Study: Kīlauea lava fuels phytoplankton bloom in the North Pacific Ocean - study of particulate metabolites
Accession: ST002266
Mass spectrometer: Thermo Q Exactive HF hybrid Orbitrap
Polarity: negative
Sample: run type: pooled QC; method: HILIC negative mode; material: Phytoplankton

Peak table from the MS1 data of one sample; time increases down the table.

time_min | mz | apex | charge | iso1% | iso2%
8.80 | 151.0253 | 1.5e5 | - | - | -
8.80 | 393.9135 | 1.1e5 | - | - | -
8.80 | 61.0090 | 1.0e5 | - | - | -
8.81 | 274.8229 | 2.2e5 | - | - | -
8.81 | 124.1209 | 1.4e5 | - | - | -
8.81 | 178.8477 | 1.4e5 | - | - | -
8.83 | 79.0986 | 1.3e5 | - | - | -
8.83 | 143.9198 | 1.1e5 | - | - | -
8.84 | 276.7185 | 3.4e5 | - | - | -
8.84 | 179.8669 | 2.6e5 | - | - | -
8.87 | 210.0593 | 2.9e5 | - | - | -
8.87 | 196.0646 | 1.6e5 | - | - | -
8.87 | 60.9743 | 1.2e5 | - | - | -
8.89 | 61.0269 | 2.1e5 | - | - | -
8.89 | 80.9291 | 2.0e5 | - | - | -
8.89 | 78.9306 | 1.6e5 | - | - | -
8.89 | 182.8399 | 1.2e5 | - | - | -
8.89 | 371.7755 | 9.0e4 | - | - | -
8.92 | 214.0807 | 3.0e5 | - | - | -
8.92 | 160.8484 | 1.8e5 | - | - | -
8.94 | 322.8368 | 1.3e5 | - | - | -
8.94 | 96.9590 | 1.1e5 | - | - | -
8.95 | 175.8710 | 2.6e5 | - | - | -
8.95 | 158.0076 | 2.0e5 | - | - | -
8.95 | 61.0359 | 1.9e5 | - | - | -
8.95 | 60.9665 | 1.9e5 | - | - | -
8.95 | 276.8207 | 1.8e5 | - | - | -
8.95 | 283.6375 | 8.0e4 | - | - | -
8.97 | 157.0151 | 2.7e5 | - | - | -
8.97 | 338.8223 | 1.9e5 | - | - | -
8.97 | 80.7285 | 1.3e5 | - | - | -
8.97 | 340.8197 | 1.1e5 | - | - | -
8.97 | 109.0049 | 9.2e4 | - | - | -
8.98 | 139.0157 | 3.3e5 | - | - | -
8.98 | 374.8691 | 2.7e5 | 1 | 34 | 93
8.98 | 78.9047 | 1.5e5 | - | - | -
8.98 | 81.1034 | 1.2e5 | - | - | -
9.02 | 141.9218 | 9.7e4 | - | - | -
9.03 | 272.8248 | 8.6e4 | - | - | -
9.05 | 223.8937 | 3.1e5 | - | - | -
9.05 | 253.8840 | 2.2e5 | - | - | -
9.05 | 158.8503 | 1.2e5 | - | - | -
9.05 | 89.0233 | 1.1e5 | - | - | -
9.05 | 448.8323 | 1.1e5 | - | - | -
9.05 | 102.9876 | 9.3e4 | - | - | -
9.05 | 75.9935 | 9.3e4 | - | - | -
9.06 | 450.8304 | 3.6e5 | - | - | -
9.06 | 282.7123 | 3.1e5 | - | - | -
9.06 | 227.7764 | 1.8e5 | - | - | -
9.06 | 454.8265 | 1.5e5 | - | - | -
9.06 | 365.6501 | 1.4e5 | - | - | -
9.06 | 333.8594 | 1.0e5 | - | - | -
9.08 | 452.8285 | 3.3e5 | - | - | -
9.08 | 356.8586 | 1.9e5 | - | - | -
9.08 | 364.6489 | 1.7e5 | - | - | -
9.08 | 60.9663 | 1.7e5 | - | - | -
9.08 | 187.0832 | 1.6e5 | - | - | -
9.08 | 144.0770 | 1.5e5 | - | - | -
9.08 | 370.6477 | 1.5e5 | - | - | -
9.08 | 367.6487 | 1.4e5 | - | - | -
9.08 | 60.9734 | 1.1e5 | - | - | -
9.10 | 214.0807 | 2.8e5 | - | - | -
9.10 | 60.9570 | 1.9e5 | - | - | -
9.10 | 176.8491 | 1.8e5 | - | - | -
9.10 | 61.0368 | 9.0e4 | - | - | -
9.10 | 233.9322 | 8.6e4 | - | - | -
9.10 | 211.2821 | 7.5e4 | - | - | -
9.11 | 304.6807 | 1.6e5 | - | - | -
9.11 | 114.0550 | 1.6e5 | - | - | -
9.11 | 382.6229 | 1.3e5 | - | - | -
9.11 | 121.0990 | 1.0e5 | - | - | -
9.11 | 242.7691 | 8.8e4 | - | - | -
9.13 | 198.7987 | 9.9e4 | - | - | -
9.13 | 115.0391 | 6.9e4 | - | - | -
9.14 | 219.8978 | 2.7e5 | - | - | -
9.14 | 282.0849 | 1.5e5 | - | - | -
9.14 | 306.6786 | 1.1e5 | - | - | -
9.14 | 182.8399 | 1.1e5 | - | - | -
9.14 | 284.7336 | 1.0e5 | - | - | -
9.14 | 393.9131 | 9.1e4 | - | - | -
9.14 | 212.8723 | 7.0e4 | - | - | -
9.14 | 473.8273 | 6.8e4 | - | - | -
9.16 | 151.0254 | 1.9e5 | - | - | -
9.16 | 178.8478 | 1.1e5 | - | - | -
9.17 | 302.6816 | 2.9e5 | - | - | -
9.17 | 61.0274 | 1.6e5 | - | - | -
9.17 | 243.7658 | 1.1e5 | - | - | -
9.19 | 171.8471 | 3.3e5 | - | - | -
9.19 | 107.0352 | 2.1e5 | - | - | -
9.19 | 102.0550 | 7.3e4 | - | - | -
9.21 | 200.8226 | 1.3e5 | - | - | -
9.21 | 233.1546 | 1.1e5 | - | - | -
9.21 | 60.9620 | 7.6e4 | - | - | -
9.21 | 258.8137 | 5.8e4 | - | - | -
9.22 | 202.8206 | 9.8e4 | - | - | -
9.22 | 283.6374 | 9.4e4 | - | - | -
9.22 | 98.0237 | 7.2e4 | - | - | -
9.24 | 227.7731 | 1.4e5 | - | - | -
9.24 | 201.1130 | 1.3e5 | - | - | -
9.24 | 256.7846 | 1.1e5 | - | - | -
